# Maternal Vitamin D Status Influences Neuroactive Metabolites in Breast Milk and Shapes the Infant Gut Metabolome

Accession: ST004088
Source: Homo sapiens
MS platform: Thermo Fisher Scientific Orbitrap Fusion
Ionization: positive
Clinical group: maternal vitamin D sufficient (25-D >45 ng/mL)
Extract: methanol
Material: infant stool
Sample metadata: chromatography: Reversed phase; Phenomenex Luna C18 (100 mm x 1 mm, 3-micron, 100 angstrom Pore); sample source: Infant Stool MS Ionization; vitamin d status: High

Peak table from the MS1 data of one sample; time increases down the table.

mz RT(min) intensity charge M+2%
136.0216 26.24 1.3e5 - -
136.0216 26.27 1.4e5 - -
147.0651 26.27 6.2e4 - -
420.3106 26.29 2.3e4 - -
112.0180 26.30 1.1e5 - -
129.0546 26.31 8.7e4 - -
147.0652 26.32 6.2e4 - -
144.9821 26.36 1.5e5 - -
112.0182 26.36 1.1e5 - -
343.3206 26.36 2.9e4 - -
136.0216 26.38 1.4e5 - -
129.0546 26.38 8.2e4 - -
141.9833 26.41 7.7e4 - -
147.0652 26.46 6.0e4 - -
522.5967 26.46 5.4e4 1 9
144.9821 26.48 1.6e5 - -
136.0216 26.49 1.4e5 - -
184.0016 26.49 2.4e4 - -
100.5100 26.50 5.2e4 - -
136.0215 26.52 1.3e5 - -
267.2682 26.52 2.2e4 - -
285.2788 26.52 6.1e4 - -
124.0869 26.54 1.6e5 - -
165.9910 26.55 4.3e4 - -
314.2689 26.56 4.3e4 1 -
141.9833 26.57 8.1e4 - -
383.3630 26.58 1.2e5 1 -
141.9833 26.61 7.8e4 - -
112.0180 26.62 1.1e5 - -
147.0652 26.62 5.9e4 - -
371.3288 26.63 7.6e4 - -
149.9308 26.64 5.2e4 - -
379.2382 26.64 2.7e4 - -
147.0652 26.64 5.4e4 - -
352.3210 26.64 3.0e4 - -
532.4143 26.64 2.4e4 - -
112.0181 26.67 1.0e5 - -
111.5220 26.68 2.7e4 - -
313.2737 26.70 4.8e4 1 -
136.0216 26.71 1.4e5 - -
453.2302 26.71 2.8e4 - -
146.9803 26.74 9.1e4 - -
141.9833 26.74 8.0e4 - -
146.9803 26.80 7.7e4 - -
129.0546 26.81 6.3e4 - -
114.0914 26.81 3.7e4 - -
136.0216 26.83 1.4e5 - -
112.0180 26.83 1.1e5 - -
112.0181 26.87 1.0e5 - -
141.9833 26.91 8.0e4 - -
136.0216 26.92 1.4e5 - -
112.0180 26.92 1.1e5 - -
146.9803 26.92 8.4e4 - -
129.0546 26.92 6.9e4 - -
513.4509 26.92 2.9e4 1 -
129.0546 26.95 6.3e4 - -
184.9856 26.95 3.9e4 - -
355.2820 26.95 3.7e4 - -
377.3258 26.95 3.4e4 1 -
443.3341 26.95 3.0e4 - -
136.0215 26.96 1.4e5 - -
399.3080 26.96 3.9e4 1 -
367.1892 26.96 3.4e4 1 30
547.4387 26.96 3.3e4 - -
394.3526 26.96 2.4e4 1 -
136.0216 26.98 1.6e5 - -
371.3287 26.98 5.2e4 - -
147.0652 26.99 4.7e4 - -
146.9803 27.03 8.2e4 - -
129.0546 27.06 6.0e4 - -
146.9803 27.07 8.5e4 - -
112.0180 27.09 1.1e5 - -
136.0216 27.11 1.5e5 - -
100.5100 27.11 4.3e4 - -
115.9641 27.11 3.7e4 - -
328.2846 27.12 9.4e4 1 -
129.0546 27.12 6.3e4 - -
136.0216 27.16 1.5e5 - -
112.0180 27.16 9.5e4 - -
146.9803 27.16 8.8e4 - -
409.3788 27.17 3.0e4 - -
551.6314 27.19 4.0e4 1 -
256.2635 27.21 8.8e4 1 -
550.6280 27.21 7.9e4 - -
147.0652 27.21 4.8e4 - -
112.0180 27.24 9.5e4 - -
141.9833 27.26 7.2e4 - -
565.2711 27.27 6.4e4 - -
385.1671 27.30 2.2e4 - -
149.9308 27.30 5.9e4 - -
146.9803 27.31 9.4e4 - -
141.9833 27.31 6.5e4 1 -
129.0546 27.31 5.1e4 - -
311.2944 27.31 3.0e4 1 -
136.0216 27.32 1.5e5 - -
111.5220 27.33 2.5e4 - -
129.0547 27.35 5.3e4 - -
141.9833 27.38 6.7e4 - -
112.0181 27.39 9.2e4 - -
146.9803 27.40 9.4e4 - -
136.0216 27.41 1.6e5 - -
141.9833 27.44 7.1e4 - -
112.0180 27.45 1.0e5 - -
146.9803 27.47 9.3e4 - -
217.1047 27.47 6.0e4 - -
314.3053 27.50 5.3e4 1 -
547.4389 27.50 4.2e4 1 -
398.3265 27.50 3.2e4 1 -
380.3159 27.50 2.7e4 1 -
475.3994 27.50 2.6e4 - -
235.1322 27.50 2.5e4 - -
146.9803 27.54 1.0e5 - -
112.0180 27.57 7.9e4 - -
112.0180 27.60 8.8e4 - -
146.9803 27.62 9.3e4 - -
379.2384 27.62 2.6e4 - -
139.9879 27.69 1.6e5 - -
173.0785 27.69 2.9e4 - -
112.0180 27.74 8.7e4 - -
136.0215 27.75 1.5e5 - -
129.0547 27.77 4.4e4 - -
207.1241 27.77 3.2e4 - -
282.2791 27.79 1.6e5 1 -
547.4390 27.79 3.8e4 1 -
342.3003 27.79 3.2e4 - -
429.3725 27.79 2.5e4 - -
195.0877 27.79 2.4e4 - -
475.3995 27.79 2.2e4 - -
146.9803 27.80 9.7e4 - -
327.2893 27.80 3.7e4 1 -
112.0180 27.83 8.2e4 - -
139.9879 27.83 1.5e5 - -
146.9803 27.83 1.0e5 - -
380.3158 27.83 5.2e4 1 -
147.0652 27.83 3.5e4 - -
162.0761 27.88 8.1e4 - -
114.0914 27.88 3.4e4 - -
236.1300 27.89 2.5e4 2 -
235.1323 27.90 5.9e4 1 -
112.0181 27.91 6.7e4 - -
139.9879 27.95 1.4e5 - -
141.9833 27.95 5.2e4 - -
637.3044 27.95 3.1e4 1 -
139.9879 27.99 1.2e5 - -
144.0655 27.99 2.3e4 - -
188.9577 28.00 6.7e4 - -
366.3004 28.02 1.0e5 1 -
147.9311 28.02 6.8e4 - -
368.3160 28.02 4.5e4 1 -
529.4613 28.02 3.2e4 - -
548.4413 28.02 2.7e4 - -
639.5553 28.02 2.6e4 - -
446.3752 28.02 2.3e4 - -
643.5867 28.03 7.0e4 1 -
141.9833 28.04 5.1e4 - -
112.0180 28.07 7.2e4 - -
190.9573 28.08 6.5e4 - -
376.3208 28.08 3.1e4 - -
114.0914 28.08 3.1e4 - -
147.0652 28.08 2.7e4 - -
149.9308 28.09 5.3e4 - -
547.4389 28.10 6.1e4 - -
112.0180 28.10 5.7e4 - -
337.1672 28.11 2.5e4 - -
146.9803 28.14 1.0e5 - -
111.0203 28.16 1.6e5 - -
428.3158 28.16 3.2e4 - -
139.9879 28.21 1.2e5 - -
603.4819 28.21 9.1e4 1 16
603.4923 28.21 7.3e4 - -
388.2880 28.21 7.0e4 1 -
413.3237 28.21 2.6e4 1 -
457.3498 28.21 2.5e4 1 -
391.3418 28.21 2.3e4 - -
559.4716 28.21 2.3e4 - -
111.0203 28.24 1.6e5 - -
112.0180 28.24 6.2e4 - -
490.3889 28.27 2.2e4 1 -
129.0547 28.34 2.6e4 - -
112.0180 28.38 5.8e4 - -
114.0914 28.38 2.9e4 - -
146.9803 28.39 1.0e5 - -
129.0547 28.39 2.4e4 - -
139.9879 28.39 9.6e4 - -
547.4389 28.43 8.0e4 1 -
146.9803 28.44 1.0e5 - -
428.3157 28.46 7.2e4 - -
394.3315 28.46 5.3e4 1 -
111.0203 28.49 1.7e5 - -
146.9803 28.51 9.3e4 - -
139.9879 28.51 9.0e4 - -
147.9311 28.52 5.1e4 - -
406.3315 28.52 3.9e4 1 -
139.9879 28.55 6.9e4 - -
112.0180 28.58 6.2e4 - -
114.0914 28.58 3.1e4 - -
111.0204 28.59 1.4e5 - -
146.9803 28.60 1.1e5 - -
643.5866 28.60 7.0e4 1 10
338.3417 28.61 1.4e5 1 -
385.3465 28.61 7.6e4 1 -
605.5110 28.61 6.5e4 - -
261.1309 28.61 5.4e4 1 -
565.5661 28.61 4.1e4 1 -
529.4612 28.61 4.1e4 1 -
121.9662 28.61 3.8e4 - -
445.3674 28.61 3.6e4 1 -
639.5553 28.61 3.1e4 1 -
397.3788 28.61 2.5e4 1 -
129.0546 28.61 2.5e4 - -
543.4153 28.61 2.4e4 1 29
641.5713 28.61 2.4e4 - -
570.5452 28.61 2.3e4 - -
139.9879 28.61 1.1e5 - -
639.5554 28.67 2.5e4 - -
111.0203 28.68 1.6e5 - -
139.9879 28.68 8.3e4 - -
416.3159 28.68 4.7e4 1 -
146.9803 28.73 1.1e5 - -
603.4821 28.81 9.6e4 - -
139.9879 28.81 9.2e4 - -
603.4929 28.81 7.7e4 - -
382.3316 28.81 3.5e4 1 -
386.3499 28.81 3.3e4 - -
581.5135 28.81 3.1e4 - -
529.4613 28.81 3.1e4 - -
565.5663 28.81 2.3e4 - -
111.0203 28.84 1.3e5 - -
569.4310 28.88 2.2e4 1 -
111.0203 28.91 1.3e5 - -
146.9803 28.93 1.1e5 - -
111.0203 28.97 1.6e5 - -
182.0093 28.99 2.7e4 - -
139.9879 29.00 8.6e4 - -
173.0785 29.00 2.6e4 - -
100.5100 29.03 2.3e4 - -
111.0203 29.04 1.6e5 - -
146.9804 29.04 1.1e5 1 -
605.5111 29.10 1.4e5 1 -
382.3316 29.10 8.1e4 1 -
454.3315 29.10 3.6e4 - -
420.3473 29.10 3.5e4 1 -
584.4221 29.10 2.4e4 1 -
139.9879 29.10 1.0e5 - -
146.9803 29.13 1.1e5 - -
112.0180 29.13 4.9e4 - -
121.9662 29.13 3.7e4 - -
111.0203 29.16 1.1e5 - -
111.0203 29.18 9.3e4 - -
144.9822 29.19 1.6e5 - -
111.0203 29.27 6.4e4 - -
416.3734 29.32 1.4e5 1 5
615.4952 29.32 5.0e4 1 12
563.4650 29.32 2.2e4 1 -
419.3156 29.32 2.2e4 1 -
385.3465 29.33 1.1e5 1 5
529.4614 29.33 4.2e4 1 -
604.4857 29.33 3.2e4 - -
538.5193 29.33 2.9e4 - -
525.4051 29.33 2.6e4 1 -
409.2715 29.33 2.5e4 - -
388.3422 29.33 2.4e4 1 -
547.4392 29.33 4.4e4 1 -
111.0203 29.35 9.2e4 - -
139.9879 29.38 8.9e4 - -
603.4938 29.38 7.7e4 1 -
641.4781 29.38 4.2e4 1 -
581.5137 29.38 3.4e4 1 -
429.3725 29.38 2.4e4 - -
144.9823 29.39 1.4e5 - -
621.4331 29.39 2.8e4 - -
111.0203 29.44 1.6e5 - -
112.0180 29.44 5.6e4 - -
146.9803 29.46 1.0e5 - -
603.4822 29.47 6.1e4 - -
139.9879 29.51 1.2e5 - -
147.9311 29.51 5.6e4 - -
146.9803 29.55 1.0e5 - -
111.0204 29.55 1.0e5 - -
139.9879 29.61 1.2e5 - -
643.5869 29.61 1.2e5 1 7
111.0204 29.61 9.2e4 - -
603.4934 29.61 8.8e4 - -
338.3418 29.61 8.5e4 - -
606.5144 29.61 4.5e4 - -
604.4856 29.61 4.5e4 - -
529.4613 29.61 4.3e4 1 -
533.4540 29.61 4.1e4 - -
583.4125 29.61 3.8e4 1 -
641.4779 29.61 3.8e4 1 -
538.5192 29.61 3.6e4 1 -
416.3735 29.61 3.5e4 - -
547.4391 29.61 3.2e4 1 -
380.2093 29.61 2.9e4 - -
551.4206 29.61 2.5e4 1 -
429.3725 29.61 2.5e4 1 -
433.2983 29.61 2.5e4 1 -
639.5554 29.61 2.4e4 1 -
581.5135 29.61 2.2e4 - -
565.5663 29.61 2.2e4 1 -
582.4063 29.62 5.2e4 - -
146.9803 29.63 1.2e5 1 -
162.0761 29.63 9.9e4 - -
247.1666 29.63 9.0e4 1 -
112.0180 29.63 7.7e4 - -
147.9311 29.63 7.3e4 - -
149.9308 29.63 6.2e4 - -
305.1571 29.63 5.3e4 - -
121.9662 29.63 4.1e4 - -
137.0249 29.63 3.8e4 - -
132.1019 29.63 2.6e4 - -
144.0655 29.63 2.3e4 - -
138.0174 29.63 2.3e4 - -
430.3315 29.64 9.0e4 1 -
396.3472 29.65 5.0e4 1 -
284.2948 29.65 2.3e4 1 -
111.0204 29.69 1.4e5 - -
139.9879 29.72 9.1e4 - -
111.0203 29.74 1.5e5 - -
112.0180 29.75 5.1e4 - -
139.9879 29.79 1.5e5 - -
146.9803 29.79 1.1e5 - -
147.9311 29.82 5.5e4 - -
100.5100 29.82 2.7e4 - -
139.9879 29.82 1.4e5 - -
112.0180 29.82 7.5e4 - -
621.4330 29.85 2.9e4 - -
173.0785 29.85 2.4e4 - -
393.2095 29.85 2.2e4 1 -
139.9879 29.89 1.4e5 - -
641.4780 29.89 3.2e4 - -
349.1833 29.90 3.2e4 - -
100.5100 29.90 2.5e4 - -
415.3570 29.90 2.5e4 1 -
432.3596 29.91 2.5e4 1 -
139.9879 30.00 1.4e5 - -
146.9803 30.00 9.9e4 - -
141.9833 30.00 5.8e4 - -
207.1241 30.00 2.6e4 - -
584.5327 30.04 2.3e4 - -
146.9803 30.05 9.5e4 - -
310.3104 30.05 9.4e4 1 -
139.9879 30.06 1.3e5 - -
146.9803 30.09 9.5e4 - -
112.0180 30.09 9.0e4 - -
139.9881 30.10 8.3e4 - -
112.0180 30.13 9.7e4 - -
146.9803 30.13 8.8e4 - -
100.5100 30.13 3.9e4 - -
111.0204 30.15 8.7e4 - -
112.0180 30.18 7.5e4 - -
603.4823 30.20 7.2e4 - -
100.5100 30.20 4.0e4 - -
529.4616 30.21 5.6e4 1 -
639.5558 30.21 2.8e4 - -
641.5715 30.21 2.3e4 1 -
139.9879 30.22 1.3e5 - -
141.9833 30.22 5.4e4 - -
156.9907 30.22 3.4e4 - -
615.4952 30.27 5.4e4 - -
642.4807 30.27 2.3e4 - -
112.0180 30.29 7.0e4 - -
139.9879 30.32 1.6e5 1 40
146.9803 30.32 8.3e4 - -
433.3676 30.32 2.7e4 1 -
121.9662 30.32 2.4e4 - -
139.9879 30.38 1.3e5 - -
100.5100 30.42 3.4e4 - -
132.1019 30.42 2.2e4 - -
111.0205 30.47 9.3e4 - -
643.5870 30.49 1.6e5 1 9
615.4954 30.49 7.7e4 1 6
529.4615 30.49 7.6e4 1 -
641.4783 30.49 5.9e4 1 -
639.5557 30.49 4.5e4 1 -
589.4801 30.49 4.4e4 1 -
590.4414 30.49 3.6e4 1 -
641.5714 30.49 3.5e4 1 -
641.5111 30.49 3.0e4 - -
548.4416 30.49 2.5e4 - -
475.3997 30.49 2.3e4 - -
139.9879 30.55 1.4e5 - -
603.4825 30.55 1.4e5 1 10
603.4926 30.55 9.9e4 - -
510.4880 30.55 2.9e4 - -
144.9821 30.55 1.3e5 - -
112.0181 30.57 6.6e4 - -
136.0216 30.59 1.6e5 - -
139.9880 30.63 1.1e5 - -
547.4392 30.63 5.9e4 - -
643.5871 30.64 1.3e5 1 5
370.3550 30.64 1.1e5 - -
505.4228 30.64 6.9e4 1 -
615.4953 30.64 6.4e4 - -
529.4615 30.64 6.0e4 1 -
641.4782 30.64 4.7e4 1 -
639.5559 30.64 3.3e4 1 -
589.4800 30.64 3.1e4 1 -
641.5111 30.64 2.8e4 - -
510.4880 30.64 2.6e4 - -
